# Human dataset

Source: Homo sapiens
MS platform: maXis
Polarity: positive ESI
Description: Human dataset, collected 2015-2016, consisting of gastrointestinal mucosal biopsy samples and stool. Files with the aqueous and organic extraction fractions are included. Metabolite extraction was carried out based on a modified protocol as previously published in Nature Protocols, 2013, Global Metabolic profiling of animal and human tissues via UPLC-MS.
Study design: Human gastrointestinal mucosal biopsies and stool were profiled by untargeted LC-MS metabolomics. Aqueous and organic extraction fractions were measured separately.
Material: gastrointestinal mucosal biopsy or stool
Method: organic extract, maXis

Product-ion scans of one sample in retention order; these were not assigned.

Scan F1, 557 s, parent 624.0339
m/z 331.9542 [2.0] 393.9691 [3.6] 455.9861 [2.6] 475.9936 [3.6] 477.9882 [5.1] 540.0050 [13.7] 541.0073 [2.3] 558.0154 [4.6] 622.0288 [100.0] 624.0329 [2.7]

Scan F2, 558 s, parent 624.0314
m/z 331.9512 [2.2] 393.9691 [2.4] 415.9719 [2.1] 455.9857 [2.9] 475.9944 [3.7] 477.9882 [6.3] 540.0048 [12.6] 558.0150 [4.3] 622.0281 [100.0] 624.0330 [2.7]

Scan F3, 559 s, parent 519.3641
m/z 105.1346 [11.2] 109.0967 [7.8] 112.9905 [11.3] 122.0895 [10.7] 123.0843 [11.2] 129.0993 [9.7] 137.0576 [8.5] 146.9767 [7.9] 163.1011 [9.2] 166.0925 [11.2] 179.1349 [8.3] 184.0701 [8.6] 185.1195 [10.4] 189.0044 [8.3] 193.0816 [10.3] 194.0163 [9.8] 196.1012 [8.3] 204.0692 [8.8] 237.1470 [14.6] 240.9744 [10.6] 242.0711 [7.9] 253.1967 [10.4] 259.9786 [9.4] 262.0306 [8.8] 280.9720 [9.1] 294.0213 [9.1] 320.9799 [8.2] 350.3737 [8.5] 366.0876 [7.9] 369.2090 [9.2] 420.9796 [9.8] 479.3000 [8.3] 500.3806 [9.4] 517.2615 [8.9] 517.3743 [8.2] 519.3643 [100.0]

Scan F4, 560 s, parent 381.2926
m/z 116.9836 [19.5] 130.9987 [22.7] 142.9971 [21.5] 147.0113 [16.3] 151.0034 [15.8] 152.9940 [23.4] 153.0185 [44.6] 156.9773 [21.9] 157.0124 [24.2] 165.0173 [22.2] 167.0351 [22.7] 169.0102 [15.8] 170.9922 [35.9] 172.9903 [16.0] 174.9886 [30.1] 176.9834 [19.9] 179.0177 [15.8] 181.0504 [39.4] 183.0461 [15.7] 184.9814 [41.4] 185.0082 [100.0] 186.9777 [22.1] 187.0027 [24.4] 189.0031 [87.8] 190.9994 [27.1] 193.0491 [15.4] 198.9972 [36.8] 199.0237 [51.8] 200.0285 [16.0] 200.9900 [20.2] 202.0240 [23.9] 203.0197 [27.7] 209.0772 [38.1] 213.0137 [22.8] 213.0407 [18.1] 214.0441 [15.7]

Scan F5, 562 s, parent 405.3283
m/z 111.0475 [12.0] 111.1104 [9.0] 114.1438 [11.2] 119.0848 [11.8] 119.9562 [11.5] 133.0668 [13.0] 133.9717 [9.8] 155.0040 [9.6] 164.1009 [13.5] 169.0859 [10.0] 175.0094 [20.3] 183.0813 [10.5] 184.0714 [28.1] 188.9887 [9.6] 195.1371 [16.9] 205.0848 [10.0] 216.0737 [12.0] 235.1326 [9.6] 247.9426 [11.8] 250.1721 [19.8] 253.7985 [9.8] 264.2752 [11.5] 277.1438 [9.3] 284.7969 [10.5] 305.1650 [9.6] 321.2069 [37.4] 330.2266 [9.5] 339.2150 [46.0] 339.2821 [10.8] 340.2229 [9.6] 343.2218 [9.8] 360.3170 [9.0] 361.3224 [11.3] 368.9877 [11.0] 398.7951 [9.0] 405.3279 [100.0]

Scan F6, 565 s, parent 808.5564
m/z 121.1003 [2.7] 123.1134 [2.8] 124.9685 [3.0] 124.9907 [5.2] 146.9774 [14.6] 160.1946 [3.0] 161.0941 [2.6] 168.0577 [2.9] 184.0672 [100.0] 185.0708 [6.1] 189.1240 [3.0] 207.9998 [2.7] 228.1364 [2.8] 265.1783 [2.9] 289.2087 [3.2] 315.1840 [2.8] 330.1832 [4.1] 383.2302 [2.7] 404.3350 [2.6] 422.8849 [2.6] 444.1687 [2.9] 499.7997 [2.6] 601.5737 [2.7] 603.5155 [2.9] 604.5050 [5.0] 622.5019 [2.8] 625.4998 [9.1] 626.4987 [2.8] 627.5080 [5.4] 687.5378 [4.3] 706.2673 [2.7] 722.2968 [3.8] 749.4839 [7.8] 750.5583 [3.6] 751.4903 [3.3] 808.5487 [12.9]

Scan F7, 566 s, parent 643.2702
m/z 111.1100 [4.2] 111.9560 [3.2] 117.0627 [3.4] 128.0268 [3.1] 129.0883 [3.4] 161.0511 [3.9] 162.9004 [3.5] 175.8770 [3.5] 178.0002 [3.3] 184.0665 [6.5] 196.0140 [4.0] 198.1292 [4.2] 210.9225 [3.4] 219.1654 [3.2] 221.1355 [3.2] 233.9402 [3.3] 247.0834 [3.9] 248.0623 [3.8] 262.9237 [3.7] 263.0817 [3.3] 265.2398 [3.4] 268.0767 [4.7] 274.0852 [3.7] 295.1750 [3.2] 309.9654 [3.3] 340.1832 [3.3] 362.2691 [3.3] 364.1803 [3.7] 393.2485 [3.8] 426.1613 [3.6] 443.2265 [3.6] 474.2497 [3.4] 597.0141 [3.4] 624.1907 [3.7] 641.2540 [4.7] 643.2700 [100.0]

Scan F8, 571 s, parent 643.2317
m/z 115.9536 [2.5] 130.9936 [1.3] 133.0821 [1.7] 139.0393 [1.4] 147.0620 [1.4] 156.9712 [1.3] 166.0336 [1.6] 184.0498 [2.3] 211.1323 [1.4] 233.0667 [1.6] 236.1049 [1.2] 239.0399 [1.3] 243.1849 [1.3] 273.9406 [1.3] 323.3977 [1.3] 339.9357 [1.4] 345.0746 [2.0] 351.1752 [1.2] 356.1729 [1.2] 361.1871 [1.2] 372.1445 [1.5] 373.1808 [1.2] 374.6564 [1.3] 375.1335 [4.2] 376.1440 [1.4] 381.1711 [1.3] 391.1266 [3.1] 433.1149 [1.2] 486.3133 [1.2] 492.2796 [1.2] 537.7556 [1.6] 609.7244 [1.5] 623.2617 [1.8] 639.4849 [1.2] 641.6532 [1.3] 643.2313 [100.0]

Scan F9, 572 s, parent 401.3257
m/z 107.0480 [15.6] 107.0824 [23.6] 117.9537 [32.8] 133.0610 [15.4] 133.0938 [21.7] 135.1096 [15.2] 142.0894 [16.1] 149.0910 [23.2] 157.0961 [22.8] 159.1102 [22.8] 161.0883 [24.7] 163.1035 [24.7] 163.1440 [24.1] 173.1283 [20.6] 175.1051 [48.8] 175.1389 [21.7] 177.9772 [15.4] 184.0677 [18.2] 187.1465 [18.7] 197.1272 [18.2] 211.9361 [24.5] 215.1333 [16.5] 247.1511 [17.6] 253.1202 [18.7] 285.2515 [22.8] 288.9134 [16.3] 293.9320 [15.6] 317.1548 [15.8] 321.0749 [15.4] 322.1978 [20.0] 327.2594 [26.2] 327.9763 [15.6] 341.0948 [16.7] 383.3141 [52.3] 399.2900 [15.6] 401.3258 [100.0]

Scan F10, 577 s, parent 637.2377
m/z 147.1016 [9.6] 189.1436 [2.3] 239.0235 [5.3] 336.9876 [39.9] 337.9915 [4.2] 393.0448 [44.7] 394.0503 [6.8] 449.1033 [2.8] 469.0681 [7.3] 525.1235 [39.0] 526.1261 [8.3] 527.1301 [2.1] 581.1815 [100.0] 582.1840 [33.0] 583.1863 [9.7] 637.2362 [28.3]

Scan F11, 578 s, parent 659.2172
m/z 95.0820 [1.3] 147.0506 [1.2] 147.1012 [1.2] 168.0534 [1.5] 173.9770 [2.1] 179.9605 [1.3] 183.1637 [1.2] 184.0514 [1.2] 187.9968 [1.4] 198.9748 [1.1] 204.0741 [1.6] 227.1065 [1.1] 242.0396 [1.1] 293.8271 [1.3] 326.8524 [1.5] 332.2257 [1.2] 338.9917 [1.2] 339.1771 [1.2] 341.1530 [1.8] 383.2844 [1.3] 391.1166 [1.6] 393.0430 [2.0] 395.0421 [1.7] 419.2044 [1.2] 436.2509 [1.2] 567.6625 [1.3] 581.1801 [1.5] 582.1813 [2.0] 583.1824 [3.3] 584.1793 [1.2] 617.4241 [1.2] 621.2456 [1.3] 621.9268 [1.2] 639.2499 [1.4] 656.6581 [1.2] 659.2173 [100.0]

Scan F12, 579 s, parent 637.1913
m/z 147.0907 [7.8] 239.0035 [5.1] 295.0559 [2.7] 336.9631 [35.6] 337.9658 [3.6] 393.0154 [38.1] 394.0179 [6.4] 469.0324 [7.8] 525.0852 [38.8] 526.0881 [9.2] 581.1385 [100.0] 582.1406 [27.3] 583.1433 [5.7] 637.1895 [29.6]

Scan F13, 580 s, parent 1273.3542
m/z 525.0754 [3.5] 581.1293 [35.4] 582.1310 [9.8] 583.1339 [2.1] 637.1812 [100.0] 638.1826 [33.2] 639.1856 [6.6]

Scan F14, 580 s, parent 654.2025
m/z 147.0867 [4.3] 239.0004 [3.6] 336.9575 [16.9] 393.0083 [21.7] 394.0122 [4.0] 469.0244 [6.6] 525.0771 [25.5] 526.0803 [8.1] 527.0817 [2.1] 581.1287 [100.0] 582.1307 [31.1] 583.1327 [7.4] 637.1808 [66.2] 638.1827 [26.2] 639.1878 [5.9]

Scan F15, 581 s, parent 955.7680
m/z 336.9564 [3.5] 393.0082 [7.2] 525.0771 [10.1] 526.0792 [4.4] 581.1288 [76.2] 582.1314 [24.7] 583.1353 [4.5] 637.1805 [100.0] 638.1824 [38.0] 639.1849 [8.2]

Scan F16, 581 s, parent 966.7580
m/z 147.0906 [2.0] 336.9568 [3.0] 393.0089 [5.4] 394.0121 [2.0] 525.0764 [11.3] 526.0803 [3.9] 581.1281 [55.9] 582.1315 [20.3] 583.1310 [5.5] 584.1325 [2.2] 637.1796 [100.0] 638.1823 [34.6] 639.1821 [8.6] 659.1569 [94.9] 660.1609 [39.8] 661.1628 [10.0] 677.1616 [2.4]

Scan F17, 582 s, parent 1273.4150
m/z 393.0292 [2.8] 525.1030 [3.4] 526.1050 [2.1] 581.1560 [40.3] 582.1593 [14.6] 583.1621 [2.7] 637.2110 [100.0] 638.2133 [35.3] 639.2186 [6.6]

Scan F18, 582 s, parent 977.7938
m/z 581.1564 [4.0] 582.1594 [2.1] 637.2108 [12.2] 638.2131 [7.1] 659.1893 [100.0] 659.2859 [2.4] 660.1938 [40.3] 661.1953 [7.9] 677.1918 [2.7]

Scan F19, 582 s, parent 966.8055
m/z 147.0925 [4.2] 157.0424 [4.6] 184.0453 [6.6] 189.1434 [4.4] 265.2127 [4.8] 269.0819 [3.9] 273.1006 [4.5] 275.1706 [4.4] 327.1837 [6.6] 330.1471 [5.9] 336.9737 [7.8] 393.0251 [13.1] 398.9949 [4.0] 423.4090 [5.0] 469.0459 [4.6] 525.0977 [12.6] 526.1026 [6.6] 581.1558 [71.5] 581.2365 [4.6] 582.1577 [30.0] 582.2047 [5.3] 583.1578 [5.4] 605.3328 [4.2] 637.2089 [77.1] 637.2972 [4.0] 638.2137 [43.6] 639.2137 [9.8] 643.1918 [7.3] 645.1979 [5.0] 652.3362 [4.2] 656.6736 [4.6] 659.1874 [100.0] 660.1921 [49.6] 660.3000 [4.2] 661.1977 [8.6] 871.1947 [4.4]

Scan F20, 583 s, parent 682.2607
m/z 98.0546 [8.2] 98.0841 [7.6] 123.0628 [8.1] 137.0770 [8.5] 147.0947 [7.8] 184.0473 [13.1] 219.0227 [7.9] 245.0816 [7.9] 283.0690 [8.5] 284.0712 [8.3] 295.0697 [9.1] 336.9745 [14.6] 337.9779 [10.8] 338.0179 [10.9] 361.6738 [7.7] 383.1320 [11.3] 393.0262 [42.6] 394.0303 [29.7] 422.7794 [13.0] 503.0227 [11.8] 525.1007 [26.4] 526.1069 [40.6] 527.1032 [20.7] 527.1595 [9.1] 581.1565 [43.2] 582.1593 [100.0] 582.2475 [12.1] 583.1615 [55.6] 584.1592 [9.8] 637.2144 [32.2] 638.2151 [86.6] 639.1085 [7.9] 639.2205 [27.5] 643.1880 [17.2] 644.2032 [12.1] 682.2532 [10.5]

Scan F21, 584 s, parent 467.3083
m/z 94.9813 [19.9] 97.0223 [10.4] 106.0675 [11.4] 112.9907 [100.0] 126.9565 [10.5] 140.0549 [14.7] 151.0039 [10.4] 158.9963 [10.5] 161.0581 [11.2] 169.0122 [83.1] 169.0452 [10.0] 183.0330 [9.5] 197.1411 [11.2] 199.0098 [9.8] 214.0061 [10.2] 222.7886 [9.7] 223.9471 [13.5] 227.1112 [10.0] 250.0605 [10.2] 253.0649 [11.9] 261.2372 [9.7] 268.9621 [11.2] 281.0719 [10.5] 294.2887 [20.2] 295.1704 [11.6] 311.7791 [10.4] 327.9418 [10.2] 335.1731 [11.1] 340.1734 [10.2] 343.1566 [11.6] 350.2589 [11.9] 361.1224 [9.8] 365.1715 [10.4] 404.3384 [9.8] 415.3194 [10.2] 447.3329 [11.2]

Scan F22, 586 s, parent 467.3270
m/z 96.0824 [8.4] 109.0987 [9.1] 112.9942 [92.2] 114.9970 [8.1] 127.9844 [8.5] 136.9953 [9.4] 137.8435 [10.0] 140.0665 [9.8] 153.0534 [8.8] 158.0085 [8.0] 169.0173 [100.0] 169.0436 [9.2] 170.0257 [7.8] 171.0255 [10.7] 187.0195 [9.1] 197.0227 [8.8] 203.0329 [8.3] 213.0669 [8.4] 217.9428 [8.5] 220.9757 [9.8] 222.0022 [7.8] 223.0875 [9.0] 225.1496 [9.2] 226.0441 [9.0] 231.8922 [8.5] 292.2854 [7.7] 294.2980 [12.5] 309.1775 [7.8] 335.2762 [8.8] 362.7729 [8.4] 392.3131 [9.1] 404.0373 [7.8] 411.7894 [9.1] 427.2555 [8.3] 447.2718 [7.8] 465.2894 [9.2]

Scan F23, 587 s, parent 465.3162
m/z 105.0679 [13.1] 112.9963 [91.0] 125.0033 [10.9] 137.0576 [9.5] 139.1459 [8.8] 149.1242 [11.0] 151.0211 [9.6] 151.0737 [11.5] 161.9578 [9.3] 169.0212 [100.0] 170.9870 [9.6] 184.0681 [9.1] 184.8751 [8.8] 194.8800 [9.3] 198.9747 [8.8] 198.9944 [10.6] 227.0415 [9.1] 233.1440 [14.0] 266.0104 [9.6] 300.0714 [9.3] 308.2525 [9.3] 310.1609 [10.9] 313.0522 [8.8] 314.8061 [10.9] 335.0659 [10.7] 335.8741 [9.9] 343.1625 [9.8] 343.8662 [10.6] 361.1855 [10.1] 370.7602 [8.8] 397.2194 [10.9] 402.0593 [10.1] 417.3109 [10.3] 462.3513 [11.5] 463.2210 [10.9] 463.2642 [9.8]

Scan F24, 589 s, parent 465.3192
m/z 88.0957 [8.6] 94.9904 [11.4] 95.0854 [11.1] 111.1189 [10.0] 112.9972 [88.6] 113.0930 [9.2] 131.0088 [11.4] 135.1097 [10.9] 142.9473 [8.4] 152.0766 [8.8] 153.9971 [9.2] 166.0032 [11.2] 166.0365 [8.4] 167.0575 [9.4] 169.0224 [100.0] 187.0203 [10.6] 197.9398 [9.1] 210.9260 [8.6] 212.9665 [9.5] 237.1015 [11.2] 239.0829 [10.2] 240.0828 [9.7] 245.0671 [8.8] 293.1314 [9.5] 293.9550 [8.6] 299.1029 [8.9] 304.1777 [10.8] 306.1361 [8.9] 312.3158 [9.1] 324.2447 [10.6] 342.7890 [12.7] 347.0194 [9.1] 354.3037 [8.4] 355.1985 [8.8] 416.3393 [9.7] 463.3974 [9.1]

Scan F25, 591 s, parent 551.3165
m/z 98.9811 [10.5] 107.0830 [8.6] 109.0979 [9.8] 125.0003 [9.5] 142.9973 [9.2] 147.0113 [9.8] 155.0049 [9.6] 161.0797 [9.9] 178.0038 [9.6] 184.0747 [12.9] 186.9770 [10.2] 217.0442 [10.2] 241.0450 [9.8] 267.2651 [10.1] 318.1215 [9.9] 329.2537 [9.6] 336.2480 [10.7] 336.8643 [11.6] 337.7550 [12.3] 343.2385 [9.0] 346.8310 [10.1] 378.3969 [100.0] 379.4010 [34.1] 396.4103 [29.0] 413.8775 [9.6] 443.2080 [9.8] 476.3660 [15.2] 476.4103 [9.6] 505.3432 [8.9] 507.3630 [10.5] 532.3932 [15.9] 533.4003 [9.0] 538.6944 [8.7] 549.3654 [11.7] 549.4345 [9.5] 551.3165 [64.2]

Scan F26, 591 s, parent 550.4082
m/z 98.1001 [6.3] 114.0913 [5.7] 142.0249 [5.5] 155.0029 [11.9] 167.0788 [6.1] 185.0367 [5.8] 189.0409 [5.6] 198.0470 [5.8] 199.1843 [6.1] 211.0890 [6.2] 247.0825 [5.7] 252.0502 [6.0] 253.1401 [6.1] 265.2583 [5.4] 268.9529 [6.3] 282.2829 [5.5] 295.1982 [5.7] 324.0315 [6.7] 378.3994 [100.0] 379.4026 [33.5] 380.4044 [10.2] 388.1483 [6.0] 396.4041 [17.5] 397.4135 [10.0] 398.4327 [6.8] 405.8908 [5.7] 458.3684 [5.5] 475.4407 [5.4] 476.3736 [6.4] 478.3851 [10.7] 505.3355 [6.1] 506.3438 [7.8] 532.3886 [17.5] 533.4055 [8.3] 547.3628 [6.0] 550.4078 [27.1]

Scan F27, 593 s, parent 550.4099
m/z 111.1155 [4.0] 123.0399 [3.8] 130.9597 [4.2] 131.0030 [4.0] 142.0207 [4.9] 143.0268 [4.2] 155.0085 [12.5] 162.0612 [5.0] 169.0351 [3.8] 172.0671 [4.4] 184.0705 [3.6] 184.8832 [4.0] 227.0506 [4.0] 254.9785 [4.3] 255.1277 [4.9] 337.1970 [4.3] 363.0589 [3.8] 376.0312 [3.7] 378.4006 [100.0] 379.4022 [25.2] 380.4073 [4.0] 396.4131 [25.2] 396.4843 [3.8] 397.4081 [7.0] 419.7483 [3.8] 428.3069 [4.9] 430.0942 [4.7] 464.2486 [3.9] 476.3729 [10.4] 478.3737 [5.0] 493.9861 [5.0] 506.3562 [6.8] 516.9841 [3.7] 532.4005 [6.8] 547.4296 [5.2] 550.4128 [15.3]

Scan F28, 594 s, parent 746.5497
m/z 111.0757 [3.8] 121.1022 [4.6] 124.9989 [7.0] 141.1621 [4.2] 151.0752 [3.7] 158.9601 [4.3] 184.0690 [100.0] 185.0751 [5.6] 209.1362 [3.6] 215.9314 [4.1] 227.9350 [3.9] 248.0497 [4.6] 265.2466 [7.1] 267.2611 [6.4] 277.2108 [3.8] 278.0716 [4.5] 306.2080 [4.6] 308.3334 [3.6] 332.2603 [3.8] 339.2805 [6.7] 341.2964 [5.3] 368.1289 [4.6] 464.3027 [3.7] 465.2471 [3.8] 486.0940 [3.7] 506.3058 [3.7] 540.0091 [4.6] 548.4207 [3.7] 558.0109 [3.9] 581.7819 [4.3] 605.5369 [43.9] 606.5382 [15.5] 607.5410 [4.0] 679.5165 [3.7] 683.5541 [3.9] 744.5633 [6.0]

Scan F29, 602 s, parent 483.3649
m/z 93.0676 [8.0] 98.9845 [8.8] 102.9470 [9.1] 105.0715 [8.6] 119.0492 [11.1] 125.0949 [11.7] 137.9270 [11.1] 143.0035 [10.5] 147.0419 [8.6] 155.0368 [10.3] 173.0186 [10.3] 173.9742 [10.5] 184.0744 [14.7] 195.1379 [8.0] 201.0929 [8.5] 230.1178 [9.3] 259.1396 [9.1] 261.1370 [8.2] 265.2518 [9.9] 288.9310 [10.3] 295.9948 [8.8] 309.8846 [8.5] 311.3034 [8.0] 341.3100 [9.7] 349.0356 [9.9] 358.1519 [10.3] 359.2211 [9.9] 371.1597 [10.7] 374.1604 [9.3] 390.0476 [8.9] 436.1181 [8.9] 436.2136 [9.7] 441.3332 [10.0] 450.2321 [7.9] 481.3444 [9.9] 483.3647 [100.0]

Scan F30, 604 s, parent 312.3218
m/z 102.0921 [10.0] 114.0888 [4.4] 115.9627 [4.8] 116.1080 [6.1] 123.1142 [3.8] 131.0023 [4.5] 131.0751 [4.7] 148.0982 [5.2] 149.0185 [5.5] 156.9894 [3.8] 166.0015 [3.6] 167.0172 [6.1] 170.9980 [8.0] 171.9728 [4.0] 174.9888 [4.2] 191.0360 [4.8] 193.1104 [3.9] 209.1359 [4.6] 214.2142 [5.5] 225.0869 [4.3] 229.9500 [4.9] 230.1357 [3.9] 240.1493 [4.7] 245.8911 [4.8] 252.9322 [4.8] 257.8559 [4.0] 263.3042 [5.0] 265.0068 [4.4] 265.0942 [3.9] 266.0465 [4.5] 290.9661 [5.2] 295.1926 [4.8] 297.1767 [4.1] 298.9578 [4.9] 302.0659 [5.9] 312.3235 [100.0]

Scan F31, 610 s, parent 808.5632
m/z 95.0835 [2.4] 137.1292 [2.1] 146.9788 [100.0] 147.9809 [2.8] 164.9877 [4.2] 184.0683 [68.9] 185.0724 [6.2] 263.2274 [2.2] 265.2433 [3.3] 267.2648 [2.8] 465.2286 [4.8] 466.2328 [4.1] 467.2439 [4.4] 468.2426 [2.2] 504.3299 [3.3] 524.3024 [2.8] 526.3186 [2.1] 603.5201 [25.8] 604.5234 [11.5] 605.5303 [3.3] 623.4877 [3.5] 624.4863 [2.4] 625.5007 [62.5] 626.5042 [38.8] 627.5125 [6.1] 628.5192 [4.1] 682.4317 [2.2] 727.3821 [4.0] 749.4897 [55.5] 750.4961 [21.5] 751.4297 [4.3] 751.5016 [9.2] 752.5027 [4.0] 806.5533 [2.4] 808.5630 [78.1]

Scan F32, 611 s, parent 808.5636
m/z 95.0841 [3.0] 123.1164 [2.9] 146.9787 [100.0] 147.9821 [2.5] 164.9901 [2.1] 184.0687 [55.9] 185.0706 [2.7] 263.2298 [2.2] 267.2612 [2.7] 465.2261 [3.1] 467.2396 [4.7] 469.2552 [2.1] 524.2942 [2.6] 526.3126 [3.3] 603.5180 [27.2] 604.5238 [14.2] 605.5329 [2.9] 623.4865 [2.9] 625.5006 [60.4] 626.5038 [24.0] 626.6331 [2.1] 627.5057 [9.1] 724.4322 [2.3] 749.4900 [43.0] 750.4932 [24.0] 750.6099 [2.8] 751.4976 [7.7] 752.5184 [2.4] 808.5629 [69.9]

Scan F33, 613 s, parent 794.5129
m/z 95.0823 [9.1] 107.0776 [5.5] 124.9990 [6.0] 128.9657 [7.2] 133.0816 [5.5] 135.1141 [8.3] 140.0708 [6.8] 146.9808 [9.2] 184.0703 [100.0] 184.1031 [6.9] 185.0710 [18.7] 196.7659 [6.5] 223.1054 [5.9] 233.1504 [5.7] 260.0567 [7.3] 335.2780 [5.9] 365.2820 [6.3] 410.0921 [5.7] 573.4698 [7.6] 600.9672 [5.8] 605.5328 [10.6] 606.5358 [18.2] 607.5505 [8.6] 608.5455 [5.9] 611.4528 [52.3] 611.5779 [7.3] 612.4512 [34.3] 613.4699 [12.0] 614.4769 [6.1] 659.3779 [6.8] 735.4386 [39.9] 735.5206 [7.3] 736.4410 [7.4] 737.4501 [12.0] 792.3785 [6.0] 794.5187 [10.5]

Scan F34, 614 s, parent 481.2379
m/z 104.0007 [4.5] 107.0863 [4.8] 115.0517 [5.7] 123.0800 [4.6] 146.0120 [5.0] 149.0201 [5.6] 158.9894 [5.6] 160.1393 [5.6] 168.0346 [4.6] 181.1248 [4.9] 186.9910 [5.3] 203.0108 [4.5] 215.1006 [4.9] 219.9907 [4.5] 240.1904 [5.8] 266.9529 [4.5] 275.0785 [8.9] 276.0710 [5.1] 310.2679 [4.6] 321.2026 [5.3] 322.2472 [5.7] 325.0866 [5.5] 338.1899 [5.6] 339.2802 [5.7] 357.2029 [5.5] 359.2042 [4.8] 373.0322 [6.0] 374.1617 [5.4] 379.2349 [5.5] 404.2815 [5.1] 425.1721 [17.4] 425.2412 [5.5] 427.1768 [6.4] 450.8448 [6.1] 479.2778 [4.6] 481.2367 [100.0]

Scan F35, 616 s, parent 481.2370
m/z 111.0404 [9.6] 132.0839 [11.4] 145.0621 [11.0] 180.0239 [10.9] 189.1622 [9.0] 191.0120 [9.5] 198.9921 [11.8] 207.0578 [12.1] 213.1282 [9.6] 215.0273 [9.2] 228.9991 [9.0] 249.1848 [8.2] 259.2436 [9.0] 261.9325 [8.4] 266.1346 [12.0] 275.0765 [8.2] 281.1401 [10.0] 282.9929 [9.0] 283.2671 [8.7] 290.9631 [8.6] 298.8481 [8.6] 337.0278 [10.9] 341.1897 [20.8] 342.1927 [8.7] 342.2917 [8.7] 363.1771 [8.4] 381.2303 [8.2] 410.2336 [9.8] 419.2400 [8.4] 425.1797 [13.8] 426.1755 [12.0] 427.1815 [9.0] 478.3170 [8.4] 478.4516 [10.0] 479.4086 [9.8] 481.2379 [100.0]

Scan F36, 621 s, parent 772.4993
m/z 124.9927 [5.4] 184.0614 [100.0] 185.0637 [11.3] 339.2700 [2.8] 369.1705 [2.0] 606.5139 [2.5] 772.5026 [10.8]

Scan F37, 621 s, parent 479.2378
m/z 97.0556 [8.2] 101.0555 [7.9] 107.0422 [6.1] 123.1096 [6.9] 124.9958 [6.3] 131.0361 [6.0] 133.9279 [6.1] 149.0180 [7.4] 151.1389 [7.0] 153.1149 [7.7] 154.9948 [6.9] 169.0202 [6.1] 190.9761 [8.6] 190.9980 [8.7] 207.8587 [6.1] 227.8954 [6.1] 241.1259 [6.8] 243.2448 [7.7] 254.0227 [8.2] 267.0087 [6.4] 272.2077 [7.2] 280.0322 [7.2] 292.9710 [6.6] 299.1407 [7.2] 302.1512 [9.5] 323.1142 [7.2] 340.1913 [6.6] 342.3062 [6.8] 347.8151 [10.9] 370.7686 [6.9] 376.1810 [6.5] 396.0995 [7.4] 403.2043 [6.6] 405.0744 [7.0] 436.2731 [6.1] 479.2350 [100.0]

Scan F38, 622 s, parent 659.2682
m/z 94.0270 [0.9] 145.1128 [0.8] 178.9315 [0.8] 183.1195 [0.9] 184.0580 [1.5] 195.0484 [1.0] 232.0630 [0.9] 243.1319 [0.9] 247.0183 [0.8] 278.2106 [0.9] 280.9927 [1.1] 283.3196 [1.0] 293.0847 [0.8] 298.1494 [0.8] 313.1500 [0.9] 353.1547 [1.3] 354.1608 [1.1] 361.1548 [2.0] 361.9092 [0.8] 362.1649 [0.8] 367.1806 [0.9] 381.2336 [0.9] 391.1634 [0.8] 421.1368 [0.9] 424.8491 [1.0] 432.2019 [0.9] 497.2635 [0.9] 520.8921 [1.1] 551.3705 [0.8] 580.6302 [0.9] 583.2722 [0.9] 604.7761 [0.9] 633.3445 [1.1] 639.2887 [1.7] 657.3536 [0.9] 659.2689 [100.0]

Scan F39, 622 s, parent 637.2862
m/z 111.9527 [8.4] 115.9500 [8.4] 147.1012 [9.1] 149.1196 [8.7] 163.0448 [11.6] 165.0186 [68.2] 175.0066 [10.9] 177.0726 [8.7] 184.0556 [22.6] 215.1042 [8.5] 229.0834 [13.6] 229.1261 [8.9] 230.0887 [9.5] 239.0715 [9.1] 241.0431 [27.5] 260.1370 [8.4] 264.2484 [9.4] 269.8206 [9.1] 294.3042 [10.6] 297.0959 [34.4] 298.0980 [12.8] 353.1566 [100.0] 354.1620 [26.5] 393.0609 [9.6] 441.1337 [8.7] 487.1827 [8.9] 504.2941 [8.7] 525.1771 [31.6] 526.1679 [11.1] 530.2288 [9.5] 549.2676 [8.7] 581.2303 [57.9] 582.2380 [16.5] 582.3317 [11.8] 590.3647 [8.4] 637.2900 [76.2]

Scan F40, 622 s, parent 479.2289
m/z 95.0784 [10.1] 115.0251 [9.6] 130.9928 [8.3] 135.1058 [9.8] 139.0690 [10.9] 140.9954 [9.8] 149.1172 [9.3] 151.0189 [8.9] 155.0044 [8.6] 168.9784 [8.3] 170.0887 [8.8] 195.0845 [9.8] 199.0074 [8.6] 201.0624 [8.5] 221.9826 [10.2] 238.0296 [9.8] 254.0054 [8.1] 260.9262 [11.2] 264.8322 [9.3] 275.1820 [8.6] 278.0018 [9.1] 281.2858 [9.1] 310.3109 [13.8] 335.8728 [10.7] 339.2606 [14.1] 350.9706 [8.9] 356.1732 [8.1] 360.3002 [11.7] 365.7080 [12.0] 374.9608 [8.9] 379.2878 [9.4] 405.2631 [8.3] 413.1923 [9.1] 464.5461 [9.6] 477.3527 [8.8] 479.2272 [100.0]
